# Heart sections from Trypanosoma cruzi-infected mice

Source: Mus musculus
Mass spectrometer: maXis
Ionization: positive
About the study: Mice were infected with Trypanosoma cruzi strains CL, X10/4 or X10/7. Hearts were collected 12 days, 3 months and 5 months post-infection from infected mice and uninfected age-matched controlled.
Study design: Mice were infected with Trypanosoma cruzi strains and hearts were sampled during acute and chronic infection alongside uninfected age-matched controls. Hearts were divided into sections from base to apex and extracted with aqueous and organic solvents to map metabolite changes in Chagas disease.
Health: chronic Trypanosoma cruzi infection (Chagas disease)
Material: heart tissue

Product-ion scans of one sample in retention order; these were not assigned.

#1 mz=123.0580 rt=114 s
{78.037, 105}; {80.052, 490}; {96.048, 263}; {108.059, 35}; {123.058, 999}

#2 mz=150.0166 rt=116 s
{84.965, 999}; {85.010, 63}; {86.994, 170}; {88.016, 358}; {89.019, 107}; {97.009, 170}; {99.009, 85}; {102.972, 99};
{106.029, 143}; {120.985, 125}; {122.020, 112}; {127.000, 148}; {132.046, 94}

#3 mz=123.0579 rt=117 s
{79.043, 41}; {80.053, 375}; {96.046, 231}; {106.030, 113}; {123.058, 999}

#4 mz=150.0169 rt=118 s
{78.996, 78}; {81.050, 108}; {84.963, 999}; {88.956, 81}; {92.954, 119}; {97.009, 88}; {102.973, 508}; {107.071, 91};
{115.024, 132}; {117.016, 78}; {122.022, 186}; {133.967, 115}; {138.992, 102}; {146.034, 173}

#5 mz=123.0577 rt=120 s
{78.039, 78}; {80.052, 347}; {83.065, 29}; {95.064, 33}; {96.050, 185}; {97.006, 35}; {97.911, 21}; {105.045, 34};
{106.028, 14}; {123.058, 999}

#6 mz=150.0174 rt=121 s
{79.001, 108}; {84.962, 999}; {85.966, 97}; {90.908, 108}; {98.978, 119}; {99.006, 144}; {102.969, 108}; {104.013, 220};
{105.009, 105}; {105.048, 112}; {122.025, 494}; {128.045, 155}; {132.998, 97}; {150.016, 123}

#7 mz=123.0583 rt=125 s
{78.037, 49}; {80.052, 607}; {81.058, 53}; {83.064, 54}; {96.050, 190}; {106.032, 30}; {123.059, 999}

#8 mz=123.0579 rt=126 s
{78.036, 59}; {80.053, 687}; {96.046, 217}; {97.014, 41}; {123.059, 999}

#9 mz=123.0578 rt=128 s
{78.039, 212}; {80.053, 999}; {81.058, 59}; {96.044, 104}; {123.058, 830}

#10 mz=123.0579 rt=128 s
{78.036, 137}; {80.053, 444}; {96.049, 103}; {106.032, 78}; {123.059, 999}

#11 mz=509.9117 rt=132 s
{75.059, 96}; {84.047, 330}; {84.083, 999}; {86.063, 339}; {96.047, 111}; {101.073, 89}; {129.069, 99}; {129.105, 469};
{141.070, 102}; {152.035, 101}; {155.084, 200}; {171.078, 105}; {181.101, 107}; {209.095, 88}

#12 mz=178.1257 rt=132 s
{84.083, 42}; {89.044, 33}; {89.943, 58}; {91.057, 999}; {98.983, 49}; {119.051, 451}; {119.956, 38}; {122.983, 46};
{140.992, 55}; {155.096, 30}; {164.075, 48}; {178.125, 299}

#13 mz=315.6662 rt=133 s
{84.083, 124}; {85.089, 77}; {86.063, 861}; {86.099, 999}; {102.060, 80}; {115.089, 113}; {116.072, 73}; {143.084, 83};
{143.121, 156}; {152.083, 110}; {155.083, 68}; {197.107, 72}; {214.135, 70}; {231.101, 79}

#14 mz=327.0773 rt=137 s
{85.049, 63}; {94.070, 59}; {105.073, 67}; {108.074, 142}; {120.082, 161}; {134.051, 999}; {147.080, 69}; {149.072, 156};
{152.081, 72}; {177.074, 63}; {231.087, 89}; {247.122, 604}; {248.127, 195}; {255.091, 86}

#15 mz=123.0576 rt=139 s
{80.052, 999}; {81.532, 52}; {96.048, 254}; {123.056, 716}

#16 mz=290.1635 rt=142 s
{75.045, 68}; {84.081, 46}; {109.981, 56}; {119.041, 122}; {121.100, 74}; {125.024, 46}; {136.064, 999}; {137.049, 435};
{169.106, 48}; {175.068, 45}; {188.099, 53}; {226.112, 43}; {243.936, 56}; {290.163, 112}

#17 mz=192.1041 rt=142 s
{107.076, 71}; {108.083, 155}; {117.056, 19}; {120.086, 61}; {133.104, 21}; {134.062, 141}; {135.055, 31}; {149.086, 136};
{149.933, 21}; {150.093, 149}; {174.089, 29}; {181.077, 30}; {182.083, 30}; {192.106, 999}

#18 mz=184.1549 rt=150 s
{82.069, 168}; {85.066, 114}; {100.078, 137}; {103.053, 168}; {111.128, 129}; {115.007, 125}; {116.973, 98}; {122.068, 90};
{153.068, 121}; {156.140, 999}; {161.102, 106}; {167.110, 141}; {167.146, 102}; {184.156, 380}

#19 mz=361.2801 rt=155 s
{83.089, 66}; {85.031, 999}; {95.088, 36}; {109.068, 50}; {121.103, 30}; {123.082, 30}; {144.109, 34}; {171.016, 105};
{361.279, 74}

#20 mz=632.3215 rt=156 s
{84.082, 52}; {86.100, 536}; {93.073, 56}; {98.989, 34}; {104.111, 220}; {110.073, 56}; {120.082, 64}; {121.103, 39};
{123.083, 56}; {125.002, 286}; {125.100, 41}; {129.107, 46}; {184.076, 999}; {185.082, 45}

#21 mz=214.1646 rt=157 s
{75.029, 156}; {79.003, 60}; {79.025, 999}; {93.038, 71}; {95.020, 123}; {103.060, 69}; {107.052, 66}; {121.103, 79};
{159.056, 71}; {163.084, 98}; {170.105, 64}; {173.117, 64}; {173.141, 118}; {191.149, 73}

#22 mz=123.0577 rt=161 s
{78.034, 27}; {80.053, 440}; {81.075, 41}; {95.089, 54}; {96.049, 59}; {108.053, 46}; {123.058, 999}

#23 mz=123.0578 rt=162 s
{77.009, 76}; {80.052, 948}; {81.056, 93}; {81.073, 80}; {84.047, 66}; {96.049, 239}; {98.944, 83}; {106.043, 93};
{123.059, 999}

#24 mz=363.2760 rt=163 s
{93.039, 36}; {107.052, 35}; {119.002, 73}; {121.016, 49}; {122.999, 42}; {124.067, 32}; {137.011, 142}; {153.005, 114};
{154.007, 47}; {155.022, 221}; {156.998, 112}; {171.016, 999}; {175.007, 34}; {181.088, 36}

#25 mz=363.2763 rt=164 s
{75.030, 113}; {119.001, 57}; {121.017, 151}; {137.012, 208}; {138.987, 81}; {139.028, 71}; {143.090, 68}; {153.005, 130};
{155.021, 368}; {157.000, 103}; {171.017, 999}; {173.004, 98}; {252.155, 70}; {267.149, 52}

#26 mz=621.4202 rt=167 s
{79.056, 45}; {81.073, 48}; {86.099, 62}; {95.088, 57}; {98.986, 42}; {123.052, 38}; {123.080, 88}; {125.002, 145};
{184.075, 490}; {195.081, 39}; {225.093, 39}; {229.145, 38}; {619.407, 47}; {621.419, 999}

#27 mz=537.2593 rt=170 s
{80.052, 131}; {81.035, 46}; {107.088, 289}; {119.068, 52}; {119.088, 702}; {123.058, 999}; {124.061, 74}; {124.089, 70};
{125.002, 96}; {135.083, 105}; {136.065, 45}; {136.085, 56}; {184.077, 138}; {415.215, 69}

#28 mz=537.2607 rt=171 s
{80.054, 172}; {81.072, 70}; {86.099, 80}; {91.057, 72}; {107.088, 172}; {111.047, 65}; {119.089, 577}; {120.093, 60};
{123.057, 999}; {124.059, 106}; {135.083, 196}; {136.064, 92}; {184.072, 96}; {415.211, 117}

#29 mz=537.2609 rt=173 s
{79.057, 165}; {86.100, 469}; {91.057, 198}; {107.088, 298}; {110.074, 126}; {112.083, 110}; {119.088, 430}; {123.058, 999};
{125.005, 133}; {135.084, 168}; {136.066, 234}; {184.075, 412}; {308.157, 93}; {535.246, 100}

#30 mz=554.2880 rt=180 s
{79.057, 589}; {81.073, 339}; {91.057, 634}; {93.073, 257}; {95.088, 114}; {105.047, 149}; {105.073, 283}; {117.073, 225};
{119.087, 147}; {131.087, 212}; {145.103, 161}; {413.270, 999}; {414.272, 256}; {554.287, 134}
